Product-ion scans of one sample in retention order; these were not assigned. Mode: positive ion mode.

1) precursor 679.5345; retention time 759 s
'227.1231': 27, '245.1416': 133, '358.2534': 93, '407.3787': 14, '435.3643': 83, '453.3117': 27, '538.4843': 18, '548.4667': 151, '566.4569': 1000, '580.4712': 16, '611.3956': 14, '621.4735': 13, '623.4718': 19, '643.5948': 27, '651.5858': 28, '660.7565': 105, '661.5856': 277, '662.4768': 54

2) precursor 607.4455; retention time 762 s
'352.3871': 22, '353.2525': 26, '354.2842': 52, '481.8073': 17, '482.5447': 13, '545.5491': 11, '548.8020': 27, '549.6272': 167, '550.4512': 1000, '551.4093': 19, '552.3555': 78, '563.4921': 10, '572.5475': 28, '589.6408': 124, '590.5413': 490, '591.5610': 30

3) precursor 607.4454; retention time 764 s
'352.1811': 21, '353.2531': 20, '481.3011': 23, '548.7624': 139, '549.4130': 1000, '550.2565': 11, '551.3077': 25, '571.6497': 13, '588.5245': 59, '589.5042': 199

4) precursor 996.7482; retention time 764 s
'718.3055': 54, '767.6718': 49, '872.6730': 47, '883.3862': 46, '920.8205': 48, '925.0338': 57, '928.6068': 50, '936.8425': 44, '938.8160': 54, '952.6726': 52, '953.7521': 45, '960.8514': 197, '961.7126': 150, '964.7181': 112, '968.7233': 60, '977.9515': 215, '978.8457': 1000, '979.7415': 198

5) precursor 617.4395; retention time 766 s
'144.9844': 141, '176.9778': 1000, '251.0467': 97, '423.4599': 27, '543.5479': 40, '599.5126': 70, '600.4732': 58

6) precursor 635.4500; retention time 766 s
'282.1575': 32, '479.3266': 24, '498.3878': 25, '499.4348': 33, '511.3050': 80, '533.4934': 27, '547.3802': 43, '549.4665': 61, '559.4756': 28, '567.2394': 232, '577.4342': 77, '579.3032': 36, '599.4611': 92, '600.5257': 25, '603.6071': 50, '607.4268': 30, '617.4619': 1000, '618.4365': 203

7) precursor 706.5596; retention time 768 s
'427.3790': 70, '453.4579': 42, '509.4280': 52, '593.5466': 44, '669.5840': 68, '670.6223': 92, '671.6509': 52, '687.6563': 678, '688.6334': 1000, '689.5430': 83

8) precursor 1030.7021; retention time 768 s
'101.0592': 281, '111.0436': 1000, '129.0543': 839, '179.1056': 49, '183.1012': 332, '197.1168': 98, '201.1117': 576, '215.1268': 174, '255.1950': 277, '269.1741': 100, '327.2524': 642, '341.2679': 865, '397.2235': 57, '401.2157': 74, '415.2316': 242, '541.3731': 285, '640.5701': 71, '741.4842': 45

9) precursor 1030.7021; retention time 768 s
'327.2559': 126, '341.2299': 240, '415.2299': 158, '469.3442': 78, '541.3408': 455, '543.2929': 91, '615.3347': 506, '640.6025': 83, '669.4576': 136, '687.5427': 71, '725.4496': 74, '741.5479': 689, '743.4243': 182, '759.5830': 99, '851.4848': 386, '869.5220': 542, '1012.7701': 422, '1013.7158': 1000

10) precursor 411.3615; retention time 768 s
'157.0828': 39, '163.0560': 32, '271.0979': 53, '275.1446': 50, '285.1189': 51, '287.1279': 44, '289.0686': 377, '327.2325': 60, '341.2744': 65, '343.2119': 42, '351.3284': 36, '355.2932': 179, '365.2147': 45, '375.3943': 78, '383.3031': 57, '392.4063': 141, '393.3020': 1000, '394.3274': 62

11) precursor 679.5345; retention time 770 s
'199.1531': 11, '227.1682': 21, '245.1757': 119, '358.2771': 83, '435.3898': 77, '453.3600': 21, '538.4982': 26, '548.4875': 129, '564.9531': 10, '566.5022': 1000, '580.5021': 11, '643.6204': 11, '651.5829': 36, '660.7815': 39, '661.6116': 112, '662.5270': 22

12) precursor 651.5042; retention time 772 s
'185.0805': 15, '203.0926': 76, '316.1992': 87, '421.4419': 20, '449.3882': 261, '467.3981': 12, '520.4294': 141, '538.4211': 1000, '539.2389': 16, '583.5134': 17, '605.5572': 11, '623.4347': 40, '633.4695': 103

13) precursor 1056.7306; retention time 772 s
'132.1013': 1000, '171.7886': 156, '207.7687': 156, '275.3430': 151, '302.6747': 146, '334.1563': 170, '360.1166': 137, '401.9607': 149, '450.1226': 167, '458.8181': 154, '481.3147': 207, '550.9393': 161, '575.7527': 168, '643.3716': 298, '714.3735': 170, '784.2162': 134, '1038.6200': 216, '1038.8560': 175

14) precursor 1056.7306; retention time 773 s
'625.3631': 37, '643.4774': 199, '657.4697': 64, '661.4296': 1000, '675.4493': 258, '689.5089': 89, '881.9012': 55, '891.6917': 46, '972.8611': 54, '994.8494': 42, '998.8931': 33, '1011.9698': 32, '1020.7078': 90, '1021.8642': 40, '1024.7280': 54, '1038.1871': 77, '1038.7917': 863, '1039.6885': 141

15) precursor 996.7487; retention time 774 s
'717.9249': 68, '719.0325': 40, '909.8958': 40, '920.6772': 46, '928.7491': 78, '933.7856': 52, '938.6411': 69, '943.8403': 70, '950.8040': 40, '951.6632': 62, '960.8370': 246, '961.6975': 82, '964.7876': 165, '965.8033': 71, '978.0266': 177, '978.7466': 1000, '979.7874': 296, '996.7540': 669

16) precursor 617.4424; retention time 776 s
'144.9088': 114, '176.9570': 887, '250.9775': 77, '421.2628': 13, '423.3812': 30, '455.2184': 26, '456.2670': 41, '474.3873': 18, '481.3671': 24, '493.3532': 37, '531.3732': 20, '543.3843': 37, '549.3085': 116, '561.5171': 24, '581.4055': 41, '589.4845': 13, '599.4612': 443, '600.4335': 1000

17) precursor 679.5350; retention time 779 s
'199.1950': 13, '227.1058': 27, '245.1270': 158, '358.1873': 97, '435.3443': 83, '453.4825': 17, '538.4164': 19, '548.4099': 148, '565.1764': 32, '566.4074': 1000, '567.0250': 32, '580.4018': 21, '651.6922': 26, '660.7131': 23, '661.5529': 108, '662.5443': 18

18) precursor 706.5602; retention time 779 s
'452.5022': 62, '565.6667': 38, '575.5794': 39, '592.6678': 120, '593.5995': 200, '638.6223': 62, '643.5200': 79, '648.6691': 44, '650.5288': 37, '662.7058': 36, '669.6067': 36, '670.6761': 113, '671.7807': 65, '674.7490': 36, '678.6736': 58, '687.6589': 353, '688.6617': 1000, '689.6611': 147

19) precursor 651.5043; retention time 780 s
'185.0471': 15, '203.0528': 75, '316.1608': 79, '421.4428': 11, '449.3457': 295, '467.4709': 13, '520.4191': 152, '538.3793': 1000, '539.0407': 31, '583.4661': 36, '605.6020': 15, '623.5425': 37, '633.4463': 149, '651.5029': 43

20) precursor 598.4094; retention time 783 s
'332.1917': 370, '393.1872': 92, '411.2773': 126, '435.3841': 32, '445.3151': 29, '461.2453': 112, '479.2757': 89, '495.4561': 42, '512.7136': 65, '513.3602': 233, '516.4866': 199, '530.4579': 42, '562.5355': 94, '563.5161': 60, '570.4750': 31, '579.4999': 220, '580.5182': 1000, '581.3981': 400

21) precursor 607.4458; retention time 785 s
'352.2535': 35, '353.2872': 17, '354.3315': 15, '481.3474': 55, '523.4157': 14, '539.5198': 25, '547.5319': 25, '549.3716': 1000, '550.3017': 16, '551.3514': 79, '560.4759': 35, '561.4647': 41, '562.5776': 17, '565.5746': 21, '571.4932': 52, '588.6078': 301, '589.5250': 701, '590.4996': 26

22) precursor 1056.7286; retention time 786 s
'132.1012': 213, '187.1436': 194, '215.1383': 198, '279.1696': 178, '296.1962': 278, '314.2077': 194, '368.3519': 360, '383.2271': 218, '396.3455': 248, '447.2628': 186, '465.3678': 891, '530.2955': 207, '550.4564': 814, '578.4502': 372, '615.3799': 223, '625.3707': 494, '643.3775': 729, '1056.7311': 1000

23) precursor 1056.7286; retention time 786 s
'496.2391': 12, '592.4815': 49, '625.3845': 37, '643.4395': 366, '657.4833': 14, '661.4360': 1000, '675.5001': 23, '677.8053': 12, '679.5027': 31, '873.6462': 26, '891.8268': 40, '1020.9707': 20, '1038.1368': 22, '1038.7991': 314, '1039.7789': 23

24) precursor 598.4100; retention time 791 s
'250.2876': 50, '284.3194': 43, '332.2182': 1000, '343.1890': 65, '393.2980': 98, '411.2582': 179, '443.4393': 45, '461.3061': 162, '479.3734': 139, '495.4090': 56, '513.2648': 354, '516.5234': 388, '553.4386': 78, '562.6072': 70, '563.4901': 51, '579.5917': 131, '580.5288': 836, '581.4408': 800

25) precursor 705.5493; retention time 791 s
'132.1015': 66, '150.0771': 31, '155.1177': 22, '164.0927': 49, '166.0721': 20, '184.0727': 22, '199.1802': 285, '200.1644': 44, '227.1751': 124, '245.1857': 321, '348.2889': 72, '366.2997': 78, '433.3780': 1000, '461.3728': 854, '478.4000': 27, '479.3824': 50, '546.4616': 29, '687.5710': 21

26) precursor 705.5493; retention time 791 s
'199.1712': 13, '227.1292': 27, '245.1807': 137, '358.2674': 92, '433.4158': 13, '461.4047': 93, '479.3958': 27, '564.5923': 29, '574.5406': 144, '592.4825': 1000, '593.2285': 22, '637.4382': 13, '669.6534': 23, '677.6554': 38, '686.7393': 52, '687.6334': 174, '688.6185': 11

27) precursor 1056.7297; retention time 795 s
'578.5767': 12, '592.4704': 41, '625.3677': 24, '629.4977': 20, '643.4209': 404, '647.5654': 40, '657.4304': 15, '661.4005': 1000, '662.4105': 23, '675.4622': 20, '679.5859': 24, '778.5037': 15, '873.7639': 16, '891.6461': 36, '1012.7028': 20, '1020.8272': 14, '1038.7977': 329, '1039.8307': 27

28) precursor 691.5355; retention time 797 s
'213.1587': 27, '217.1062': 78, '330.3474': 62, '385.3750': 159, '475.4128': 97, '493.4331': 17, '574.4571': 157, '578.5199': 78, '591.1309': 20, '592.4584': 1000, '593.1285': 29, '633.4958': 21, '655.5981': 34, '656.2728': 29, '663.6217': 37, '672.7444': 84, '673.5952': 222, '674.5980': 18

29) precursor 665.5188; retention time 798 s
'217.0921': 142, '330.1983': 122, '384.3546': 124, '401.3548': 199, '449.3714': 162, '534.3848': 141, '548.3997': 72, '552.4101': 1000, '553.2347': 36, '566.4312': 403, '580.4958': 99, '597.4568': 39, '609.4178': 121, '629.6260': 53, '637.5518': 60, '646.7361': 98, '647.5611': 505, '648.5266': 37

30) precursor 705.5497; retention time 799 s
'95.0850': 23, '109.1008': 32, '132.1015': 78, '150.0770': 38, '151.0612': 81, '155.1173': 21, '164.0925': 105, '199.1801': 294, '200.1644': 42, '227.1749': 146, '245.1853': 354, '348.2882': 77, '366.2995': 78, '433.3777': 1000, '461.3726': 918, '478.3996': 31, '479.3831': 55, '687.5666': 27

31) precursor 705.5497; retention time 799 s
'199.1921': 14, '227.1384': 26, '245.1328': 140, '358.2773': 88, '461.3645': 88, '479.3300': 23, '564.5990': 26, '574.4624': 144, '592.4510': 1000, '593.4833': 10, '637.3753': 13, '647.5561': 12, '659.5168': 14, '669.5787': 27, '677.5919': 36, '686.6110': 62, '687.5525': 255, '688.4643': 19

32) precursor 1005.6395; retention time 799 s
'283.1827': 21, '311.1985': 42, '424.2673': 58, '451.3311': 29, '537.3176': 28, '555.3529': 342, '582.2702': 28, '614.4604': 87, '632.4514': 58, '761.5107': 93, '779.4918': 149, '874.5562': 114, '892.5833': 1000, '893.4236': 23, '969.9177': 28, '977.7716': 136, '986.9265': 48, '987.8050': 239

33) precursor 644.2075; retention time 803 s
'223.0329': 85, '355.1097': 104, '356.0621': 93, '357.0362': 197, '371.0782': 134, '372.1206': 89, '373.0667': 278, '445.0890': 61, '446.1146': 49, '447.1764': 154, '564.6039': 47, '578.9745': 49, '593.3509': 40, '595.0562': 1000, '599.3526': 64, '609.0628': 175, '625.5621': 128, '626.5445': 197

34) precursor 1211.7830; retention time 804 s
'499.5314': 16, '536.3489': 128, '675.9717': 23, '676.6530': 70, '713.4662': 169, '823.6055': 205, '826.5255': 382, '933.5991': 18, '936.0414': 76, '936.7047': 610, '1083.6881': 1000, '1117.8658': 14, '1143.8352': 13, '1153.4700': 12, '1167.6030': 18, '1175.9424': 37, '1179.8564': 41, '1193.8531': 181

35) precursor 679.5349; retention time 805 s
'199.1401': 15, '227.1282': 33, '231.1518': 123, '344.2782': 88, '449.3802': 78, '467.3623': 24, '552.5815': 26, '562.4542': 139, '566.5172': 37, '579.1274': 15, '580.4718': 1000, '581.1393': 29, '651.5667': 45, '660.7040': 10, '661.5991': 54, '679.5319': 26

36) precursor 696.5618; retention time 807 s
'95.0847': 36, '121.1002': 39, '137.1330': 32, '184.0730': 148, '262.2523': 101, '278.2488': 41, '282.2777': 33, '300.2880': 39, '555.2150': 46, '556.2180': 207, '611.2795': 58, '612.2816': 397, '624.2816': 382, '639.3076': 87, '640.3121': 867, '660.5930': 160, '678.6055': 137, '680.3438': 1000

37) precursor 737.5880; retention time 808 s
'411.3203': 20, '669.4739': 49, '677.7711': 28, '678.9874': 26, '679.6074': 221, '681.4824': 27, '683.6183': 25, '691.5353': 67, '692.6243': 80, '693.6403': 24, '700.7588': 33, '701.6297': 135, '702.6981': 27, '705.5731': 38, '709.6767': 30, '718.7288': 337, '719.6310': 1000, '720.6691': 83

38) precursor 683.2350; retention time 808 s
'403.1718': 40, '404.2206': 30, '565.4630': 51, '569.5539': 46, '581.5912': 35, '582.5273': 141, '583.4728': 301, '584.5348': 54, '625.5635': 31, '637.5407': 39, '646.5940': 194, '647.5463': 126, '648.7034': 37, '650.5736': 34, '654.5458': 34, '664.6597': 1000, '665.5414': 871, '666.5048': 117

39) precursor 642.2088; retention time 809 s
'149.0453': 40, '221.0846': 49, '223.0630': 145, '237.0786': 497, '266.9988': 139, '281.0500': 263, '285.0074': 101, '291.1611': 36, '293.7564': 33, '299.0584': 89, '341.0176': 214, '355.0689': 1000, '359.0266': 71, '371.0967': 62, '387.2845': 30, '450.9128': 33, '528.0687': 36, '611.4996': 35

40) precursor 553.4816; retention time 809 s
'281.2144': 13, '333.3050': 11, '347.3022': 16, '349.2828': 16, '427.3264': 14, '443.4535': 90, '461.4648': 518, '462.1875': 15, '479.4854': 11, '485.2865': 42, '497.3372': 18, '534.6796': 38, '535.5445': 1000, '536.5062': 305

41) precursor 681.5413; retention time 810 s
'100.1116': 63, '185.1645': 40, '199.1799': 48, '231.1696': 89, '232.1730': 44, '322.2113': 44, '364.3561': 69, '381.3832': 297, '403.1485': 369, '421.2780': 48, '421.3777': 221, '422.3808': 491, '423.3841': 499, '449.3720': 259, '450.3759': 691, '451.3791': 838, '469.3868': 42, '645.6277': 1000

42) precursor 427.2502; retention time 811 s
'164.9850': 35, '179.0007': 208, '180.9801': 33, '194.9957': 156, '197.0113': 39, '210.9906': 48, '247.0632': 260, '261.0788': 106, '263.0579': 131, '265.0736': 75, '277.0736': 31, '279.0530': 24, '279.0892': 58, '281.0688': 18, '329.1411': 52, '345.1688': 14, '347.1519': 24, '427.2502': 1000

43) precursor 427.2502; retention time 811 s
'165.0694': 65, '178.9576': 543, '194.9674': 148, '247.0100': 898, '261.0192': 943, '263.0351': 157, '265.0938': 44, '277.0414': 113, '279.1418': 111, '329.1346': 1000, '343.2395': 60, '345.1550': 112, '347.1042': 100, '371.3008': 48, '381.4183': 46, '391.4133': 43, '408.7527': 47, '409.3663': 353

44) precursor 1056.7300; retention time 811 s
'592.4033': 45, '625.5300': 27, '643.4209': 390, '661.4155': 1000, '679.4680': 22, '691.7031': 10, '873.7596': 20, '891.7433': 45, '1021.0021': 12, '1038.7860': 287, '1039.6984': 17

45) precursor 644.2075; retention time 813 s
'223.0629': 85, '355.0658': 179, '356.1512': 121, '357.0801': 269, '371.0897': 238, '372.1579': 144, '373.1116': 359, '445.0801': 79, '446.1176': 56, '447.1828': 316, '578.5302': 48, '579.2696': 67, '594.5666': 286, '595.2100': 1000, '599.6234': 59, '609.2724': 128, '625.4770': 219, '626.5018': 476

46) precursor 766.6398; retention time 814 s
'231.0769': 46, '678.2676': 37, '679.5580': 1000, '690.6133': 31, '703.6016': 35, '706.6559': 28, '708.6553': 167, '720.6358': 30, '721.5167': 50, '722.6379': 26, '730.6478': 93, '731.6694': 76, '734.6246': 34, '738.6362': 28, '747.7695': 184, '748.6520': 874, '749.5776': 354, '766.6507': 459

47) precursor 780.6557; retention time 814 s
'94.1304': 14, '102.0900': 15, '102.1273': 1000, '161.1296': 16, '165.0911': 21, '184.0730': 159, '253.8830': 14, '281.8183': 13, '435.9348': 16, '445.4484': 16, '446.3672': 14, '509.4975': 16, '590.4764': 16, '689.2195': 15, '720.4976': 21, '762.5883': 19

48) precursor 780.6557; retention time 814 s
'409.4018': 93, '678.8123': 40, '679.5865': 86, '704.5970': 30, '706.6223': 26, '712.5576': 27, '717.6175': 31, '720.6288': 70, '722.6182': 110, '734.6478': 35, '735.5560': 28, '736.6490': 34, '744.6680': 112, '745.6418': 31, '748.6127': 59, '752.5567': 28, '762.6460': 1000, '763.5919': 118

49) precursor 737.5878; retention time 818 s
'539.3461': 29, '653.5280': 29, '669.5425': 31, '677.5976': 47, '678.7783': 31, '679.5974': 392, '683.6042': 34, '691.6519': 40, '692.7112': 58, '700.6924': 26, '701.6522': 117, '702.6261': 26, '705.7161': 24, '709.7636': 39, '718.6492': 228, '719.6098': 1000, '720.5934': 147, '721.3883': 24

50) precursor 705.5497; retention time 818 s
'132.1013': 51, '150.0770': 90, '151.0614': 51, '164.0926': 523, '165.0977': 54, '185.1650': 52, '199.1801': 410, '227.1752': 221, '231.1698': 207, '245.1854': 296, '348.2893': 50, '362.3049': 66, '380.3150': 53, '433.3775': 1000, '447.3934': 818, '461.3726': 655, '475.3882': 639, '687.5755': 45

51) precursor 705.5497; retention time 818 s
'227.1231': 52, '231.1309': 111, '245.1434': 161, '344.2178': 86, '358.2751': 114, '461.4138': 112, '475.4250': 113, '564.5535': 37, '574.4733': 210, '588.4932': 142, '591.8665': 109, '592.5283': 990, '606.4539': 1000, '607.0710': 32, '669.6053': 52, '677.6228': 65, '686.7642': 128, '687.6072': 424

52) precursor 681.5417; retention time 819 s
'100.1116': 133, '185.1641': 122, '186.1678': 60, '213.1601': 68, '231.1702': 93, '232.1737': 66, '322.2107': 97, '364.3561': 213, '381.3834': 815, '403.1491': 77, '421.2791': 61, '421.3783': 341, '422.3810': 846, '423.3842': 954, '449.3729': 255, '450.3763': 653, '451.3794': 837, '645.6285': 1000

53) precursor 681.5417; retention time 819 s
'231.1730': 57, '232.0860': 54, '345.2893': 51, '450.3794': 72, '451.3847': 69, '549.5042': 102, '550.4662': 123, '563.5434': 53, '564.4762': 76, '566.5575': 96, '567.5018': 386, '568.4526': 1000, '581.5447': 210, '582.4730': 538, '645.7020': 154, '653.4075': 86, '662.6535': 68, '663.6361': 566

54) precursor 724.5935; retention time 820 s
'132.1016': 114, '185.1646': 210, '186.1484': 98, '199.1802': 74, '213.1593': 170, '227.1751': 86, '231.1700': 1000, '336.2889': 56, '403.3674': 35, '413.2758': 61, '421.3783': 415, '449.3730': 913, '466.3997': 160, '467.3840': 117, '520.4459': 81, '566.4518': 40, '578.5327': 52, '651.5419': 34

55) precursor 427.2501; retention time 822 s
'164.9850': 39, '179.0006': 196, '180.9799': 34, '194.9956': 151, '197.0112': 38, '210.9906': 45, '247.0632': 247, '261.0788': 97, '263.0578': 126, '265.0735': 78, '277.0735': 32, '279.0527': 24, '279.0890': 55, '281.0689': 19, '329.1409': 50, '345.1394': 17, '347.1515': 26, '427.2499': 1000

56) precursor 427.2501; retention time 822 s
'164.9769': 60, '178.9562': 558, '194.9998': 146, '223.0932': 46, '247.0076': 822, '260.9939': 962, '262.9946': 152, '264.9885': 62, '277.0647': 103, '278.9792': 114, '329.0729': 1000, '343.2022': 125, '345.0656': 96, '347.0994': 109, '371.1969': 75, '391.3986': 52, '409.3159': 327, '411.3016': 48

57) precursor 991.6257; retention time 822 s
'283.1087': 76, '311.1359': 123, '424.2571': 150, '479.4284': 109, '495.3342': 58, '497.4214': 63, '513.2896': 842, '642.4878': 296, '660.4512': 182, '789.5029': 311, '807.5150': 284, '844.6572': 48, '902.0474': 35, '902.6872': 245, '920.6317': 1000, '963.6693': 479, '972.9899': 39, '973.7186': 377

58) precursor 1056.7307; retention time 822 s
'578.4267': 49, '592.3422': 53, '611.4889': 22, '625.4397': 25, '629.3912': 294, '643.3773': 390, '647.4046': 685, '661.3917': 1000, '679.4578': 29, '691.6642': 19, '792.6544': 28, '873.7821': 44, '891.6727': 56, '1012.8420': 29, '1020.6837': 70, '1024.6653': 21, '1038.8182': 570, '1039.8669': 41

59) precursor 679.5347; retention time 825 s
'185.1163': 12, '213.1093': 25, '227.2389': 12, '231.1272': 165, '344.2596': 133, '449.3805': 130, '467.3345': 25, '538.4733': 15, '548.4751': 156, '562.5501': 42, '566.4510': 1000, '567.2130': 33, '580.4656': 438, '643.6836': 12, '651.5767': 44, '660.8262': 31, '661.5920': 129, '662.5391': 21

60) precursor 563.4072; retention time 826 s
'285.2281': 16, '305.1644': 20, '341.2157': 80, '359.2065': 14, '371.2298': 92, '373.3316': 18, '409.2663': 19, '425.3892': 19, '427.3155': 131, '439.2784': 129, '465.3980': 30, '477.4057': 15, '493.4280': 26, '495.3411': 1000, '507.3510': 25, '527.4743': 26, '544.5184': 43, '545.4598': 234

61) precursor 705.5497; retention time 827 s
'213.1925': 22, '227.1397': 12, '231.1245': 129, '245.1365': 10, '344.2617': 98, '447.4631': 13, '475.4062': 130, '493.3935': 26, '564.5034': 17, '574.4866': 162, '578.5302': 11, '588.4866': 62, '592.4655': 1000, '606.4932': 429, '669.4441': 11, '677.5733': 47, '686.6985': 15, '687.6061': 104

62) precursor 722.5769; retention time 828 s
'409.3719': 36, '581.5490': 22, '582.4182': 30, '619.3591': 30, '620.4081': 42, '654.4341': 100, '664.5635': 52, '666.3811': 29, '676.6964': 23, '677.6312': 31, '685.9980': 62, '686.7018': 86, '687.6030': 59, '690.6288': 33, '703.7681': 281, '704.5936': 1000, '705.5644': 408, '722.5806': 502

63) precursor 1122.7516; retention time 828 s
'884.7653': 384, '1086.8679': 152, '1104.9299': 1000

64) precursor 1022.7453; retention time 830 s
'173.1278': 278, '201.1223': 379, '296.1954': 315, '310.2119': 211, '314.2066': 454, '368.3535': 450, '396.3457': 276, '397.2426': 411, '427.2897': 253, '465.3671': 932, '478.2997': 273, '496.3091': 337, '532.4445': 218, '550.4556': 762, '578.4524': 460, '591.3853': 513, '609.3958': 1000, '627.4150': 223

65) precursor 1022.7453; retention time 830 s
'496.3094': 14, '558.3604': 53, '591.3315': 32, '609.3918': 384, '627.3941': 1000, '628.1438': 19, '645.3571': 31, '691.5353': 12, '709.5609': 10, '873.6490': 36, '891.6555': 68, '909.6017': 16, '986.8024': 17, '1004.7607': 372

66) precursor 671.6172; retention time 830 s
'95.0848': 858, '97.1011': 486, '107.0844': 476, '109.1007': 1000, '121.1009': 835, '123.1161': 923, '133.1009': 625, '135.1161': 840, '137.1317': 507, '149.1310': 514, '159.1160': 372, '161.1329': 405, '165.0906': 453, '189.1620': 465, '191.1040': 434, '407.1868': 336, '583.4702': 915, '653.4269': 569

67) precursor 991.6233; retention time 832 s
'283.0993': 89, '311.0869': 143, '424.2343': 154, '479.4350': 117, '495.2930': 63, '497.4915': 64, '513.2861': 917, '582.3688': 59, '642.5176': 278, '660.4474': 151, '789.5883': 290, '807.5201': 284, '902.6064': 287, '920.6325': 1000, '955.8569': 48, '963.7037': 478, '973.1284': 85, '973.7438': 509

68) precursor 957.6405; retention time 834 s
'249.1670': 46, '277.1096': 83, '390.2628': 91, '461.3863': 42, '479.3527': 780, '497.4086': 46, '642.5004': 197, '660.4662': 165, '681.6899': 28, '755.5665': 295, '773.5695': 271, '844.6423': 65, '868.6578': 252, '886.6458': 1000, '912.7402': 20, '929.7325': 433, '938.9303': 39, '939.7595': 404

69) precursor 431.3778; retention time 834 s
'175.0409': 29, '176.0536': 30, '231.1011': 22, '254.1197': 25, '255.1953': 22, '272.2607': 28, '273.1974': 33, '296.1963': 24, '297.1873': 25, '333.3017': 26, '385.4312': 39, '393.3682': 33, '394.3556': 83, '395.3570': 461, '411.3840': 37, '412.3795': 179, '413.3322': 1000, '413.9429': 35

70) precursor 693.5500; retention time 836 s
'132.1015': 80, '155.1176': 17, '199.1802': 318, '200.1641': 46, '200.1834': 24, '227.1751': 116, '245.1855': 258, '246.1889': 29, '336.2889': 62, '354.2991': 51, '421.3782': 1000, '422.3812': 186, '449.3729': 913, '450.3761': 163, '466.3990': 26, '467.3814': 56, '534.4615': 38, '635.5577': 20

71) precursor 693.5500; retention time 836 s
'199.2026': 11, '227.2047': 26, '245.2139': 118, '358.3468': 71, '449.4792': 78, '467.4377': 28, '552.6311': 27, '562.5596': 134, '580.4984': 1000, '581.2212': 22, '665.5701': 42, '674.6490': 15, '675.6327': 56

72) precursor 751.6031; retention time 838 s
'95.0850': 88, '184.0729': 529, '185.0752': 63, '231.1700': 107, '236.1490': 108, '245.1853': 231, '380.3188': 61, '421.3751': 84, '449.3742': 266, '456.3686': 132, '474.3779': 1000, '475.3833': 484, '476.3949': 81, '494.3439': 116, '495.3482': 70, '512.3566': 448, '513.3574': 182, '733.4996': 77

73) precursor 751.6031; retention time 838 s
'456.5490': 69, '457.4186': 39, '474.3945': 190, '475.4780': 107, '494.3876': 58, '495.3773': 47, '512.4283': 87, '691.7477': 39, '693.5786': 978, '705.6746': 79, '706.7073': 347, '715.5676': 154, '716.7287': 37, '719.6194': 47, '723.7136': 42, '732.7589': 170, '733.6531': 1000, '734.5234': 89

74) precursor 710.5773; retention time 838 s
'227.2280': 17, '513.4585': 16, '516.4667': 59, '530.5065': 63, '534.6020': 21, '548.5475': 32, '578.6416': 17, '596.6618': 24, '647.6838': 15, '652.5320': 24, '665.5807': 29, '674.5662': 113, '675.5478': 31, '678.4737': 25, '691.6597': 82, '692.6451': 1000, '693.5577': 132, '710.5811': 223

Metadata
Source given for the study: soil microbial community
Mass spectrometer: LTQ Orbitrap Velos Pro
Treatment: dry soil, no rewetting
Time: 0 min after wet-up
Method: LC-MS/MS positive mode, reversed-phase lipidomics
Material: arid grassland soil
Data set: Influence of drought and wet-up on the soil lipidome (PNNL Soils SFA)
